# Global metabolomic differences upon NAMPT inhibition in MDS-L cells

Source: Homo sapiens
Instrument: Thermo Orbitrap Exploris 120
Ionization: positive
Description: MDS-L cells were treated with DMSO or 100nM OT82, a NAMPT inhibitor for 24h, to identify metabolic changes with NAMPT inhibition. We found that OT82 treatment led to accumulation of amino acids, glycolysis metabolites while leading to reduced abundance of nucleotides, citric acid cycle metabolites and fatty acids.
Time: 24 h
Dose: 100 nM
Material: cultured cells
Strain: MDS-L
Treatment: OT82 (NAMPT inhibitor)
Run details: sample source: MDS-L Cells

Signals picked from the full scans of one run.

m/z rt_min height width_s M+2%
80.948 2.21 7.8e4 12 -
126.103 2.22 2.6e5 2 -
174.128 2.22 1.9e5 52 -
153.113 2.22 1.6e5 1 -
179.093 2.22 1.5e5 2 -
163.098 2.22 1.3e5 1 -
99.014 2.22 1.2e5 5 -
155.129 2.22 1.2e5 1 -
343.212 2.22 1.1e5 4 -
165.113 2.22 1.0e5 1 -
588.433 2.22 8.8e4 1 -
166.098 2.22 8.7e4 1 -
256.227 2.22 8.5e4 2 -
70.065 2.22 5.8e4 2 -
140.118 2.22 4.5e4 2 -
769.557 2.22 4.0e4 6 -
155.992 2.22 3.8e4 2 -
346.347 2.22 1.9e5 2 -
278.209 2.22 6.9e4 2 -
199.180 2.22 6.9e4 7 -
130.905 2.22 5.7e4 7 -
704.523 2.22 3.8e4 3 -
474.285 2.23 3.6e5 4 -
430.259 2.23 3.4e5 1 -
451.209 2.23 2.6e5 2 -
552.286 2.23 1.4e5 1 -
407.183 2.23 1.2e5 1 -
118.086 2.23 1.0e5 9 -
385.201 2.23 8.1e4 1 -
781.557 2.23 8.0e4 6 -
500.380 2.23 8.0e4 2 -
359.351 2.23 7.4e4 1 -
361.222 2.23 7.1e4 3 -
535.288 2.23 6.8e4 2 -
402.228 2.23 6.0e4 1 -
191.143 2.23 6.0e4 1 -
488.264 2.23 5.8e4 1 -
294.866 2.23 4.8e4 4 -
807.573 2.23 4.5e4 3 -
305.209 2.23 3.8e4 6 -
482.405 2.23 3.4e4 3 -
766.538 2.23 3.3e4 6 -
610.184 2.23 3.2e4 3 -
504.360 2.23 3.0e4 5 -
788.558 2.23 2.9e4 5 -
209.013 2.23 2.8e4 6 -
358.347 2.23 1.5e5 2 -
183.080 2.23 1.2e5 2 -
351.215 2.23 6.1e4 2 -
376.357 2.23 5.1e4 2 -
125.090 2.23 4.9e4 2 -
463.278 2.23 4.7e4 2 -
404.207 2.23 4.0e4 1 -
452.358 2.23 3.8e4 4 -
706.539 2.23 3.6e4 4 -
438.379 2.23 3.3e4 4 -
558.364 2.23 3.3e4 2 -
500.277 2.23 2.9e4 2 -
217.162 2.23 2.9e4 2 -
299.110 2.23 2.8e4 7 -
109.524 2.23 2.8e4 4 -
802.537 2.23 2.7e4 4 -
381.131 2.24 1.0e5 2 -
456.353 2.24 7.2e4 2 -
367.332 2.24 6.6e4 1 -
235.133 2.24 6.4e4 2 -
766.575 2.24 6.4e4 6 -
369.261 2.24 3.4e4 4 -
408.332 2.24 3.4e4 2 -
364.306 2.24 3.2e4 2 -
447.257 2.24 3.1e4 3 -
524.254 2.24 2.9e4 1 -
128.143 2.24 2.9e4 7 -
360.311 2.24 2.9e4 1 -
394.353 2.24 2.8e4 3 -
740.522 2.24 2.7e4 5 -
701.558 2.24 2.6e4 6 -
263.128 2.24 2.6e4 3 -
337.105 2.24 3.7e5 2 -
285.206 2.24 2.2e5 2 -
574.301 2.24 1.5e5 2 -
288.253 2.24 1.2e5 2 -
502.280 2.24 9.8e4 1 -
90.507 2.24 9.3e4 5 -
323.162 2.24 8.4e4 2 -
726.561 2.24 7.6e4 5 -
444.274 2.24 7.5e4 1 -
551.226 2.24 7.1e4 1 -
746.511 2.24 6.2e4 5 -
417.282 2.24 6.1e4 1 -
412.327 2.24 5.6e4 2 -
352.793 2.24 4.0e4 3 -
205.159 2.24 3.8e4 1 -
547.382 2.24 3.8e4 3 -
832.584 2.24 3.7e4 4 -
718.539 2.24 3.7e4 4 -
228.196 2.24 3.5e4 5 -
368.301 2.24 3.5e4 2 -
479.204 2.24 3.3e4 2 -
224.012 2.24 3.1e4 3 -
348.311 2.24 2.7e4 2 -
194.118 2.24 2.6e4 3 -
330.264 2.25 4.6e5 2 -
302.233 2.25 4.4e5 2 -
329.230 2.25 9.1e4 2 -
139.988 2.25 8.6e4 9 -
371.358 2.25 7.0e4 5 -
373.256 2.25 6.4e4 1 -
90.008 2.25 6.3e4 3 -
319.188 2.25 5.8e4 2 -
546.270 2.25 5.6e4 1 -
187.148 2.25 4.3e4 2 -
756.553 2.25 3.6e4 3 -
223.169 2.25 3.6e4 3 -
310.236 2.25 3.5e4 2 -
342.264 2.25 3.2e4 2 -
794.606 2.25 2.8e4 5 -
325.199 2.25 2.8e4 1 -
124.087 2.25 4.8e5 1 -
488.301 2.25 1.2e5 3 -
129.127 2.25 6.7e4 1 -
207.018 2.25 6.6e4 6 -
249.182 2.25 6.4e4 1 -
509.251 2.25 3.2e4 2 -
328.285 2.25 2.9e4 4 -
171.100 2.25 2.9e4 3 -
324.274 2.25 2.8e4 2 -
532.327 2.25 2.8e4 2 -
326.378 2.25 2.8e5 2 -
299.258 2.25 5.7e4 2 -
850.555 2.25 5.4e4 14 -
230.211 2.25 3.7e4 2 -
420.764 2.25 3.6e4 3 -
155.994 2.25 3.3e4 4 -
710.516 2.25 2.6e4 6 -
391.165 2.26 2.9e5 2 -
369.183 2.26 1.7e5 1 -
386.209 2.26 1.4e5 1 -
465.225 2.26 6.1e4 2 -
804.552 2.26 5.9e4 8 -
361.233 2.26 4.1e4 2 -
281.247 2.26 3.9e4 2 -
810.601 2.26 3.8e4 6 -
277.177 2.26 3.1e4 4 -
323.256 2.26 2.9e4 2 -
322.259 2.26 2.8e4 3 -
367.246 2.26 2.7e4 6 -
450.217 2.26 2.8e5 1 38
427.141 2.26 2.2e5 1 -
99.512 2.26 1.4e5 4 -
725.557 2.26 1.4e5 9 -
193.122 2.26 8.6e4 2 -
550.270 2.26 6.8e4 1 -
429.138 2.26 6.6e4 1 -
422.186 2.26 4.6e4 1 -
291.193 2.26 4.4e4 5 -
383.204 2.26 3.3e4 5 -
194.154 2.26 3.1e4 7 -
209.154 2.27 1.4e5 3 -
182.009 2.27 1.1e5 2 -
199.169 2.27 7.5e4 2 -
149.060 2.27 6.0e4 2 -
90.008 2.27 5.5e4 1 -
323.123 2.27 4.1e4 1 -
429.228 2.27 3.1e4 1 -
512.416 2.27 2.8e4 5 -
685.436 2.27 6.9e4 6 -
663.454 2.27 2.9e4 2 -
113.071 2.28 3.3e5 1 -
284.331 2.28 2.9e5 5 -
83.061 2.28 2.4e5 1 -
502.317 2.28 2.3e5 1 -
99.055 2.28 2.0e5 1 -
570.238 2.28 8.7e4 1 -
123.079 2.28 5.2e4 1 -
480.244 2.28 4.7e4 1 -
473.345 2.28 3.9e4 2 -
547.163 2.28 3.3e4 1 -
416.256 2.28 3.1e4 1 -
429.319 2.28 3.0e4 3 -
125.090 2.28 2.8e4 4 -
244.227 2.28 2.8e4 1 -
327.214 2.28 1.1e5 7 -
385.293 2.28 2.9e4 3 -
321.240 2.28 2.5e4 5 -
444.275 2.29 1.0e5 2 -
421.199 2.29 3.2e4 3 -
708.512 2.29 1.1e5 7 -
380.350 2.29 6.1e4 3 -
444.251 2.29 2.9e5 1 -
342.337 2.29 2.4e5 4 -
421.175 2.29 9.8e4 2 -
344.280 2.29 6.1e4 2 -
548.290 2.29 4.0e4 1 -
458.288 2.29 3.8e4 2 -
646.474 2.29 3.7e4 2 -
141.102 2.29 3.6e4 8 -
399.193 2.29 2.9e4 1 -
316.248 2.29 2.8e4 2 -
99.055 2.30 4.9e5 1 -
